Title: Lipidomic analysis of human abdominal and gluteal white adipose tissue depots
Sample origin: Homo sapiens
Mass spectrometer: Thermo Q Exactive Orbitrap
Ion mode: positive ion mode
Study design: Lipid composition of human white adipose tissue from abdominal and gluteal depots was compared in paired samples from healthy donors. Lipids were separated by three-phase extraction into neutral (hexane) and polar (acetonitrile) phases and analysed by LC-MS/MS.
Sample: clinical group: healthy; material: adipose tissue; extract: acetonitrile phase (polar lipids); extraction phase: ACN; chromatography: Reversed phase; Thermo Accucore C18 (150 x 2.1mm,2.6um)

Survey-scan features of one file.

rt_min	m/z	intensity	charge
2.41	624.4427	7.9e4	2
2.41	564.3602	4.6e4	-
2.41	307.2638	4.2e4	-
2.41	610.5417	4.0e4	-
2.45	732.5485	6.3e5	1
2.45	287.2223	2.5e5	-
2.45	463.3441	2.2e5	-
2.45	308.2953	1.4e5	-
2.45	348.2882	1.4e5	-
2.45	282.2798	1.1e5	-
2.45	602.4291	9.8e4	2
2.45	400.3429	7.3e4	-
2.50	548.3355	3.6e5	-
2.50	720.4908	3.2e5	-
2.50	542.3230	1.0e5	-
2.50	580.4173	9.8e4	2
2.50	293.2481	9.6e4	-
2.50	441.8320	9.4e4	-
2.50	518.4070	6.2e4	-
2.50	420.2970	4.4e4	-
2.50	396.3682	4.3e4	-
2.54	412.3796	6.1e5	-
2.54	676.4646	2.1e5	-
2.54	486.3803	1.4e5	-
2.54	558.4027	1.2e5	-
2.54	324.2903	7.1e4	-
2.54	505.1285	3.8e4	-
2.59	397.2959	3.0e5	-
2.59	820.6013	1.9e5	-
2.59	442.3536	1.7e5	-
2.59	329.2805	1.5e5	-
2.59	339.2900	1.3e5	-
2.59	536.3908	1.2e5	2
2.59	271.1546	6.0e4	-
2.59	376.3254	4.2e4	-
2.63	735.4208	6.0e5	-
2.63	482.3257	5.1e5	-
2.63	319.2850	3.0e5	-
2.63	438.3226	2.3e5	-
2.63	283.2637	2.2e5	-
2.63	514.3774	1.7e5	2
2.63	604.4438	7.6e4	-
2.63	337.3149	6.5e4	-
2.63	527.3687	5.2e4	-
2.63	344.2436	4.6e4	-
2.63	277.1289	4.5e4	-
2.68	732.5487	6.4e5	-
2.68	334.3113	4.4e5	-
2.68	375.2514	3.3e5	-
2.68	374.3039	2.6e5	-
2.68	316.2853	2.4e5	-
2.68	384.3115	2.3e5	-
2.68	492.3652	2.0e5	2
2.68	297.2067	7.9e4	-
2.68	453.1671	5.5e4	-
2.72	624.4646	3.4e5	-
2.72	613.4269	1.8e5	1
2.72	560.4174	8.6e4	-
2.72	320.3165	5.9e4	-
2.77	343.3326	4.5e5	-
2.77	448.3390	2.8e5	2
2.77	470.3516	2.4e5	2
2.77	878.6429	1.0e5	-
2.77	427.2467	9.8e4	-
2.77	545.4620	4.2e4	-
2.81	443.4218	2.9e5	-
2.81	253.1804	2.4e5	-
2.81	546.3568	2.3e5	-
2.81	356.3530	2.3e5	-
2.81	342.3738	1.3e5	-
2.81	371.3639	1.3e5	-
2.81	450.3223	1.2e5	-
2.81	500.3956	5.1e4	-
2.86	585.3548	6.1e5	-
2.86	418.4052	4.8e5	-
2.86	488.3261	2.6e5	-
2.86	426.3249	2.6e5	2
2.86	834.6164	2.6e5	1
2.86	286.3110	2.0e5	-
2.86	760.4749	1.7e5	-
2.86	270.2797	1.0e5	-
2.86	628.4997	8.9e4	-
2.86	472.3643	8.5e4	-
2.86	379.8567	6.3e4	-
2.86	532.3851	5.3e4	-
2.86	356.2896	5.0e4	-
2.90	790.5899	5.1e5	1
2.90	408.2308	4.9e5	-
2.90	804.5020	4.0e5	-
2.90	576.3788	3.0e5	-
2.90	532.3527	2.8e5	-
2.90	497.4253	1.4e5	-
2.90	363.1725	1.2e5	-
2.90	541.4515	1.1e5	-
2.90	453.3989	1.1e5	-
2.90	279.1807	6.4e4	-
2.90	476.3597	4.8e4	-
2.90	321.2416	4.6e4	-
2.95	744.4802	6.0e5	-
2.95	400.3429	5.0e5	1
